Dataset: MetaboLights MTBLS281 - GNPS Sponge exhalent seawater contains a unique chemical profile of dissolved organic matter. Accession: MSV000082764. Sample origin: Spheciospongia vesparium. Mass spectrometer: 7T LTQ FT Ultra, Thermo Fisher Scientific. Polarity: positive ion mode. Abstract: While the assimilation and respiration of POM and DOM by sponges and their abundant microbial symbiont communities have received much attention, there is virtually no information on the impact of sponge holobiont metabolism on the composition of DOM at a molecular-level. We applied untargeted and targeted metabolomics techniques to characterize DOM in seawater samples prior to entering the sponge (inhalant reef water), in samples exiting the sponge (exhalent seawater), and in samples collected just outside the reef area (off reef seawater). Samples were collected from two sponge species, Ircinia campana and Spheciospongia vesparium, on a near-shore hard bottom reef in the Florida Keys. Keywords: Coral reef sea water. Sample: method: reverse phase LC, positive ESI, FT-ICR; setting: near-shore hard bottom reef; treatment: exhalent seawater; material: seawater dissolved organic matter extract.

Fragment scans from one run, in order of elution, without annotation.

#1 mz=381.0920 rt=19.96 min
#peak_mz	I(rel) [%]
362.968	100
345.169	12
235.132	11
321.179	9
362.116	9
316.929	8
335.216	8
139.015	6
353.074	4
319.329	4

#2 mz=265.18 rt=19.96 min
#peak_mz	I(rel) [%]
247.059	100
219.105	16
205.073	13
237.061	11
229.055	10
223.117	10
248.071	9
191.028	6
209.220	6
179.042	6

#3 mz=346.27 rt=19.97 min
#peak_mz	I(rel) [%]
310.170	100
328.217	84
329.142	15
301.032	14
303.374	10
300.135	8
218.090	5
283.338	5
319.249	4
327.653	4

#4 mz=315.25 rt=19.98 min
#peak_mz	I(rel) [%]
297.117	100
279.181	28
269.208	15
287.036	13
241.143	9
255.242	9
298.151	7
251.058	6
187.089	6
253.175	4

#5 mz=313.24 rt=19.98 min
#peak_mz	I(rel) [%]
295.058	100
267.086	24
277.192	20
285.084	13
253.137	8
281.064	8
251.194	6
271.125	5
296.068	5
268.097	4

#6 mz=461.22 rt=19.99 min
#peak_mz	I(rel) [%]
443.097	100
442.234	21
415.217	12
425.077	11
333.076	8
444.206	7
397.278	5
416.117	4
399.105	4
417.422	4

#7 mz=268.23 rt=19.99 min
#peak_mz	I(rel) [%]
250.128	100
222.029	29
251.207	8
240.178	8
227.152	7
154.065	7
208.119	7
223.202	6
232.135	5
212.140	5

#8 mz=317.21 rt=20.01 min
#peak_mz	I(rel) [%]
299.037	100
271.134	23
253.111	15
281.155	15
215.047	12
261.164	11
235.201	10
289.308	9
243.207	9
257.122	8

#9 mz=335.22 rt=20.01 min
#peak_mz	I(rel) [%]
317.088	100
299.199	21
289.109	21
307.088	6
233.213	6
275.182	6
261.172	4
271.029	4
279.054	4
262.968	4

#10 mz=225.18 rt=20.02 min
#peak_mz	I(rel) [%]
207.104	100
189.088	45
123.050	25
179.133	15
210.196	14
197.164	13
166.150	13
108.894	11
164.994	10
183.085	8

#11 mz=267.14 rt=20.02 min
#peak_mz	I(rel) [%]
249.034	100
221.090	66
153.044	17
181.082	12
231.142	6
239.097	5
223.145	4
207.118	4
211.098	3

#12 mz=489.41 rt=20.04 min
#peak_mz	I(rel) [%]
471.121	100
227.021	54
453.355	24
361.094	21
443.254	9
472.218	9
209.103	9
362.004	8
429.158	7
452.849	7

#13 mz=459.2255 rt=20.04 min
#peak_mz	I(rel) [%]
441.160	100
440.313	17
423.243	16
413.104	8
422.055	7
442.267	5
413.799	5
405.033	4
331.321	4
395.153	3

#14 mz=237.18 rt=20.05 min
#peak_mz	I(rel) [%]
219.092	100
209.071	17
191.138	11
181.160	10
195.100	8
177.008	7
164.999	7
178.008	7
201.023	7
123.109	6

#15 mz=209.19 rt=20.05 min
#peak_mz	I(rel) [%]
191.072	100
135.018	12
94.948	11
149.128	11
108.918	9
166.991	8
121.027	8
163.026	6
153.058	5
111.006	4

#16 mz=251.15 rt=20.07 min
#peak_mz	I(rel) [%]
233.059	100
205.076	58
201.078	55
190.994	54
179.045	34
189.133	33
200.065	26
203.090	22
159.101	15
163.168	12

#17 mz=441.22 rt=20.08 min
#peak_mz	I(rel) [%]
405.214	100
277.163	50
423.154	46
313.182	21
295.130	12
351.347	11
349.068	10
387.110	9
331.095	8
241.219	5

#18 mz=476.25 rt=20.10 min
#peak_mz	I(rel) [%]
459.008	100
441.228	55
458.210	42
457.240	41
430.318	12
440.105	10
359.065	7
431.023	6
337.167	5
438.902	5

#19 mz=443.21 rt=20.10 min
#peak_mz	I(rel) [%]
407.193	100
425.109	90
405.197	64
277.195	61
351.160	36
406.191	33
315.158	22
424.150	18
313.139	13
295.022	10

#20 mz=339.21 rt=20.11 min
#peak_mz	I(rel) [%]
320.967	100
283.004	32
265.195	12
233.232	10
303.122	10
251.211	7
215.188	6
322.299	6
293.001	4
289.274	4

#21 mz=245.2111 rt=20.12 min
#peak_mz	I(rel) [%]
227.082	100
217.171	17
203.136	15
189.121	15
199.215	13
185.093	12
202.162	11
173.131	10
228.266	9
175.071	9

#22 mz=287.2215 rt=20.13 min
#peak_mz	I(rel) [%]
269.117	100
251.162	14
241.127	10
259.115	9
245.016	4
270.198	4
231.256	3
213.011	3
255.164	3
227.059	3

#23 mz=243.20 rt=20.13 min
#peak_mz	I(rel) [%]
225.061	100
207.078	32
189.142	8
215.075	7
201.019	4

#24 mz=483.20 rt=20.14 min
#peak_mz	I(rel) [%]
447.254	100
445.187	78
446.196	63
465.095	44
409.130	23
464.251	16
391.301	12
437.100	9
466.055	8
355.155	7

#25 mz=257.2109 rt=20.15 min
#peak_mz	I(rel) [%]
239.024	100
225.156	29
221.084	24
229.042	11
211.098	11
240.096	8
215.248	6
203.228	6
157.173	6
199.067	6

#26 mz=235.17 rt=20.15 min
#peak_mz	I(rel) [%]
217.003	100
179.027	47
192.972	30
189.104	23
207.149	20
175.057	20
161.044	17
191.007	9
177.034	9
151.096	7

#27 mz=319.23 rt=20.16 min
#peak_mz	I(rel) [%]
301.148	100
273.173	23
283.161	14
275.108	9
302.080	8
291.259	7
287.079	6
212.979	6
277.164	5
261.147	5

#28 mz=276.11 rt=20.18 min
#peak_mz	I(rel) [%]
258.123	100
230.176	28
234.171	14
216.247	13
220.168	13
206.214	12
248.210	11
240.109	11
218.069	11
258.916	10

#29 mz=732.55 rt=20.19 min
#peak_mz	I(rel) [%]
713.888	100
714.470	79
709.705	70
697.358	47
304.128	44
685.917	29
688.052	29
588.238	25
392.412	25
408.949	24

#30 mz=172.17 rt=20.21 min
#peak_mz	I(rel) [%]
130.041	100
116.013	48
154.048	10
143.932	3

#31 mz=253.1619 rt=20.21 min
#peak_mz	I(rel) [%]
236.125	100
204.100	76
202.081	25
182.161	25
148.167	24
203.138	19
205.160	17
198.082	16
181.081	14
147.104	14

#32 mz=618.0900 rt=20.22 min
#peak_mz	I(rel) [%]
572.885	100
599.302	18
600.378	15
581.326	4
524.818	3

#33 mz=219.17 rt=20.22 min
#peak_mz	I(rel) [%]
201.060	100
203.189	48
172.997	35
177.056	27
149.003	26
191.233	22
159.113	22
163.155	20
151.117	15
161.077	15

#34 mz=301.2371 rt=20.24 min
#peak_mz	I(rel) [%]
269.176	100
283.107	51
251.100	15
255.097	14
265.155	5
273.132	4

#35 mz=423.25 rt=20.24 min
#peak_mz	I(rel) [%]
405.159	100
387.175	18
361.192	13
277.281	9
278.036	6
385.231	5
377.240	5
359.094	5
391.067	4
360.330	4

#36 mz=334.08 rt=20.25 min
#peak_mz	I(rel) [%]
334.081	100
316.133	7
315.174	7
288.335	2
275.175	1
272.030	1
306.184	1
297.244	1
317.125	1
287.123	1

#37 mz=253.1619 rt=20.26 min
#peak_mz	I(rel) [%]
203.149	100
235.074	82
147.076	48
181.095	45
197.133	37
201.226	30
219.160	26
163.109	21
204.193	21
120.972	16

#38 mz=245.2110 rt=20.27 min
#peak_mz	I(rel) [%]
228.000	100
214.039	89
186.037	55
218.015	24
199.152	17
202.103	16
204.146	13
201.059	13
188.185	10
229.033	10

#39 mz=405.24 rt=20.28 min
#peak_mz	I(rel) [%]
387.156	100
277.174	34
369.235	22
351.324	19
295.339	12
333.249	9
359.287	6
331.073	5
313.164	4
259.112	4

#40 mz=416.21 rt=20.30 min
#peak_mz	I(rel) [%]
398.139	100
371.108	58
380.216	31
353.210	30
397.290	26
399.201	22
357.200	21
339.072	21
284.961	16
260.252	12

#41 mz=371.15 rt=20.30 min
#peak_mz	I(rel) [%]
339.053	100
246.088	87
353.074	71
321.144	25
325.177	25
335.096	18
352.237	10
244.953	8
357.140	7
326.159	7

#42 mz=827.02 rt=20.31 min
#peak_mz	I(rel) [%]
783.240	100
795.385	81
790.432	80
809.179	72
808.487	61
699.040	49
487.650	41
529.056	32
763.297	32
807.920	31

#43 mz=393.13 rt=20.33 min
#peak_mz	I(rel) [%]
375.033	100
374.171	23
357.280	19
347.076	17
365.397	9
328.800	9
348.244	8
333.137	6
339.025	6
337.130	6

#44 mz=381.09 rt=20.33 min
#peak_mz	I(rel) [%]
363.031	100
253.152	15
171.061	10
345.214	9
335.159	9
235.217	8
362.174	8
340.136	7
308.880	7
317.094	6

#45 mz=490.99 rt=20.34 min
#peak_mz	I(rel) [%]
473.164	100
472.237	50
455.154	20
445.217	12
454.428	11
426.347	10
363.207	10
474.354	10
345.076	8
362.128	8

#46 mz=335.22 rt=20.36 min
#peak_mz	I(rel) [%]
317.092	100
299.249	15
289.072	8
291.089	6
275.265	6
261.138	5
205.060	4
318.235	4
271.195	4
256.984	4

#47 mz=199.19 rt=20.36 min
#peak_mz	I(rel) [%]
181.005	100
157.045	55
171.139	27
111.063	22
181.939	13
143.046	13
82.926	10
154.983	10
158.027	9
138.918	9

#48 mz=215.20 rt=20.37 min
#peak_mz	I(rel) [%]
197.132	100
173.043	14
168.992	13
187.119	9
159.084	7
171.898	6
179.023	5
171.080	5
198.004	4
145.114	4

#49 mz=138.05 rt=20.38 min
#peak_mz	I(rel) [%]
95.931	100
96.886	39
110.058	23
120.904	18
81.891	12

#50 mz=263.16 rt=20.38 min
#peak_mz	I(rel) [%]
245.126	100
165.018	19
235.257	14
217.212	12
181.012	11
203.142	9
207.156	9
245.905	8
189.214	7
151.111	6

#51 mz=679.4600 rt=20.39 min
#peak_mz	I(rel) [%]
661.107	100
643.018	46
647.414	31
621.315	31
662.078	30
543.057	30
407.323	26
635.228	26
646.848	22
563.260	19

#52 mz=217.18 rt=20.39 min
#peak_mz	I(rel) [%]
199.064	100
175.040	56
189.023	41
171.211	31
161.092	19
159.072	16
145.182	15
157.025	15
172.989	15
147.025	14

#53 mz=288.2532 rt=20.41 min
#peak_mz	I(rel) [%]
106.006	100
227.160	45
270.170	39
87.976	18
270.899	4

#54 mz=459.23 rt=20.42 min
#peak_mz	I(rel) [%]
441.180	100
423.051	12
440.189	8
331.251	7
395.201	6
397.162	5
413.115	4
415.172	4

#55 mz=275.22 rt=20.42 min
#peak_mz	I(rel) [%]
257.000	100
225.071	44
239.131	13
229.272	10
247.071	8
242.860	6
258.099	6
215.135	5
219.228	5
233.110	4

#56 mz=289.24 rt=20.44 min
#peak_mz	I(rel) [%]
271.034	100
105.994	27
227.229	17
228.210	12
106.968	8
225.134	6
253.236	6
87.968	5
243.036	5
261.161	3

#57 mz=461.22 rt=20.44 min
#peak_mz	I(rel) [%]
443.169	100
442.382	13
333.222	12
425.159	11
444.137	10
396.810	7
414.921	7
414.255	6
451.503	5
416.196	5

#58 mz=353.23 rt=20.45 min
#peak_mz	I(rel) [%]
335.138	100
317.198	18
336.938	17
334.232	17
307.111	14
307.996	14
209.046	12
299.203	10
293.210	10
336.189	9

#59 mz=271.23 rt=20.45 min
#peak_mz	I(rel) [%]
253.105	100
225.022	55
234.929	16
243.137	13
203.119	12
147.135	11
214.901	10
211.092	9
197.164	6
201.053	4

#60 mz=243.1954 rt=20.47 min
#peak_mz	I(rel) [%]
225.128	100
207.079	97
189.225	16
168.978	3
